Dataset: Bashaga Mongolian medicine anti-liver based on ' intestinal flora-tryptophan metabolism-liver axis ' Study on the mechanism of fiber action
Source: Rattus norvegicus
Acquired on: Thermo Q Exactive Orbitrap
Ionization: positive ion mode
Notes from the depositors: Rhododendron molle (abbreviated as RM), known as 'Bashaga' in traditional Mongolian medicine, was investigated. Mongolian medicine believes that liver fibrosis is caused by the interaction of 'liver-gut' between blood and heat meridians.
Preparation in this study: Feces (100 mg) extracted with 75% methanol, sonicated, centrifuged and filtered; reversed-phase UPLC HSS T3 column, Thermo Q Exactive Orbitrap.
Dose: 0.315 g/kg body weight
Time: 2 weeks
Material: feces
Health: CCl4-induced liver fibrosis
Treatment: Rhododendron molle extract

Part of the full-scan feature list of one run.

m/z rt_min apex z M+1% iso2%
465.297 8.75 3.7e5 - - -
414.305 8.75 2.6e5 - - -
307.263 8.75 2.6e5 - - -
130.154 8.75 2.1e5 - - -
249.185 8.79 1.5e6 - - -
407.330 8.79 1.3e6 1 30 -
349.235 8.79 1.2e6 1 21 -
454.338 8.79 9.4e5 1 19 -
369.279 8.79 8.9e5 - - -
387.289 8.79 7.7e5 - - -
309.242 8.79 6.2e5 - - -
209.190 8.79 5.8e5 - - -
508.375 8.79 3.6e5 1 47 -
489.339 8.79 2.4e5 - - -
471.329 8.79 2.1e5 - - -
774.483 8.79 2.1e5 - - -
383.331 8.82 1.6e6 1 28 -
395.331 8.82 6.8e5 - - -
399.272 8.82 5.4e5 - - -
355.299 8.82 4.5e5 - - -
239.237 8.82 2.9e5 - - -
650.467 8.82 2.8e5 - - -
374.225 8.82 1.7e5 - - -
247.169 8.86 2.3e6 - - -
361.273 8.86 1.7e6 - - -
359.258 8.86 1.7e6 - - -
398.242 8.86 1.5e6 - - -
233.154 8.86 1.2e6 - - -
413.341 8.86 9.6e5 1 31 -
187.148 8.86 9.5e5 - - -
410.312 8.86 9.3e5 - - -
377.320 8.86 9.0e5 - - -
391.320 8.86 8.5e5 - - -
251.164 8.86 8.2e5 - - -
485.308 8.86 8.1e5 - - -
413.230 8.86 7.8e5 - - -
319.225 8.86 5.4e5 - - -
377.265 8.86 5.0e5 - - -
415.284 8.86 4.7e5 - - -
431.314 8.86 3.8e5 - - -
405.315 8.86 3.8e5 - - -
341.247 8.86 3.7e5 - - -
496.400 8.86 3.4e5 - - -
219.138 8.86 2.9e5 - - -
289.252 8.86 2.8e5 - - -
271.242 8.86 2.2e5 - - -
273.257 8.86 2.0e5 - - -
528.317 8.86 1.7e5 - - -
351.252 8.89 6.0e5 - - -
387.253 8.89 5.0e5 - - -
330.300 8.89 4.7e5 - - -
151.075 8.89 4.4e5 - - -
375.253 8.89 2.6e5 - - -
417.300 8.89 2.2e5 - - -
327.234 8.89 1.9e5 - - -
421.346 8.93 1.9e6 1 32 -
363.289 8.93 1.6e6 - - -
401.268 8.93 1.1e6 - - -
422.243 8.93 1.1e6 - - -
515.318 8.93 9.1e5 - - -
366.285 8.93 8.1e5 - - -
313.273 8.93 8.1e5 - - -
499.339 8.93 6.9e5 - - -
400.261 8.93 6.2e5 - - -
345.281 8.93 5.9e5 - - -
433.331 8.93 5.9e5 - - -
191.107 8.93 5.8e5 - - -
457.293 8.93 5.1e5 - - -
331.284 8.93 3.4e5 - - -
298.274 8.93 2.6e5 - - -
130.164 8.93 2.5e5 - - -
131.156 8.93 1.8e5 - - -
296.258 8.97 1.8e6 - - -
717.401 8.97 6.6e5 1 32 -
371.316 8.97 5.4e5 - - -
395.240 8.97 5.2e5 - - -
112.520 8.97 4.6e5 - - -
323.258 8.97 4.5e5 - - -
201.976 8.97 4.4e5 - - -
371.240 8.97 3.9e5 - - -
456.276 8.97 3.9e5 - - -
775.437 8.97 3.1e5 1 44 -
205.122 8.97 2.8e5 - - -
353.305 8.97 2.8e5 - - -
284.911 8.97 2.7e5 - - -
200.250 8.97 2.7e5 - - -
517.388 8.97 2.5e5 - - -
314.269 8.97 2.5e5 - - -
199.148 8.97 1.9e5 - - -
455.278 8.97 1.8e5 - - -
403.336 8.97 1.7e5 - - -
406.295 9.00 1.6e6 1 28 -
490.425 9.00 1.0e6 - - -
233.190 9.00 8.5e5 - - -
409.310 9.00 5.5e5 - - -
144.066 9.00 2.5e5 - - -
554.420 9.00 2.4e5 - - -
166.991 9.00 2.1e5 - - -
242.284 9.00 2.0e5 - - -
439.284 9.00 1.7e5 - - -
190.050 9.04 2.1e6 - - -
121.029 9.04 9.9e5 - - -
212.143 9.04 7.5e5 - - -
301.141 9.04 6.5e5 - - -
338.269 9.04 4.6e5 - - -
313.219 9.04 4.4e5 - - -
385.310 9.04 3.6e5 - - -
419.352 9.04 3.3e5 - - -
479.277 9.04 2.3e5 - - -
344.279 9.08 1.8e6 - - -
432.314 9.08 1.4e6 1 19 -
316.284 9.08 5.1e5 - - -
112.520 9.08 4.2e5 - - -
251.200 9.08 4.1e5 - - -
213.185 9.11 1.3e6 - - -
205.195 9.11 1.2e6 - - -
195.174 9.11 1.1e6 - - -
185.154 9.11 1.1e6 - - -
153.127 9.11 1.0e6 - - -
181.159 9.11 1.0e6 - - -
485.308 9.11 9.1e5 - - -
301.273 9.11 6.2e5 - - -
267.268 9.11 4.9e5 - - -
303.232 9.11 4.7e5 - - -
429.373 9.11 4.5e5 - - -
300.253 9.11 3.9e5 - - -
255.232 9.11 2.1e5 - - -
323.273 9.15 2.2e6 - - -
249.185 9.15 1.3e6 - - -
205.159 9.15 1.2e6 - - -
263.200 9.15 1.1e6 - - -
515.278 9.15 1.0e6 - - -
523.324 9.15 9.0e5 - - -
195.138 9.15 8.1e5 - - -
187.148 9.15 7.4e5 - - -
503.334 9.15 6.6e5 1 32 -
464.346 9.15 6.5e5 - - -
647.449 9.15 6.3e5 1 52 -
223.169 9.15 6.0e5 - - -
228.232 9.15 5.5e5 - - -
438.344 9.15 5.2e5 - - -
476.346 9.15 5.1e5 - - -
645.432 9.15 4.6e5 - - -
231.211 9.15 4.5e5 - - -
107.086 9.15 3.6e5 - - -
306.279 9.15 3.2e5 - - -
151.112 9.15 2.9e5 - - -
547.342 9.15 2.5e5 - - -
575.392 9.15 2.5e5 - - -
501.319 9.15 2.3e5 - - -
130.164 9.15 2.3e5 - - -
234.193 9.15 1.7e5 - - -
443.315 9.18 2.2e6 - - -
247.169 9.18 9.9e5 - - -
285.242 9.18 6.1e5 - - -
265.180 9.18 5.7e5 - - -
329.268 9.18 3.2e5 - - -
301.252 9.18 2.8e5 - - -
631.358 9.18 2.0e5 - - -
142.984 9.18 1.8e5 - - -
114.128 9.18 1.7e5 - - -
467.240 9.22 2.4e6 - - -
445.258 9.22 1.7e6 - - -
200.228 9.22 6.3e5 - - -
447.346 9.22 6.1e5 - - -
413.305 9.22 5.4e5 - - -
453.297 9.22 4.7e5 - - -
644.457 9.22 4.0e5 - - -
389.305 9.22 2.9e5 - - -
283.242 9.22 2.4e5 - - -
591.316 9.22 2.1e5 - - -
398.349 9.22 1.9e5 - - -
328.303 9.26 2.1e6 1 26 18
293.211 9.26 1.5e6 - - -
369.351 9.26 1.4e6 1 28 -
405.299 9.26 1.3e6 - - -
450.358 9.26 1.3e6 1 31 -
325.237 9.26 9.5e5 - - -
524.371 9.26 8.3e5 - - -
454.374 9.26 8.2e5 - - -
397.310 9.26 7.9e5 1 33 -
261.221 9.26 5.2e5 - - -
479.313 9.26 2.3e5 - - -
832.525 9.26 2.1e5 - - -
227.200 9.29 2.5e6 - - -
149.133 9.29 2.5e6 1 17 -
213.185 9.29 2.5e6 - - -
467.313 9.29 2.4e6 1 26 -
191.179 9.29 2.4e6 1 15 -
195.174 9.29 2.3e6 - - -
209.190 9.29 2.3e6 - - -
171.138 9.29 2.1e6 - - -
153.127 9.29 2.0e6 - - -
167.143 9.29 1.9e6 - - -
427.321 9.29 1.9e6 1 32 -
135.117 9.29 1.9e6 - - -
396.204 9.29 1.8e6 - - -
345.237 9.29 1.8e6 - - -
118.065 9.29 1.7e6 - - -
139.112 9.29 1.6e6 - - -
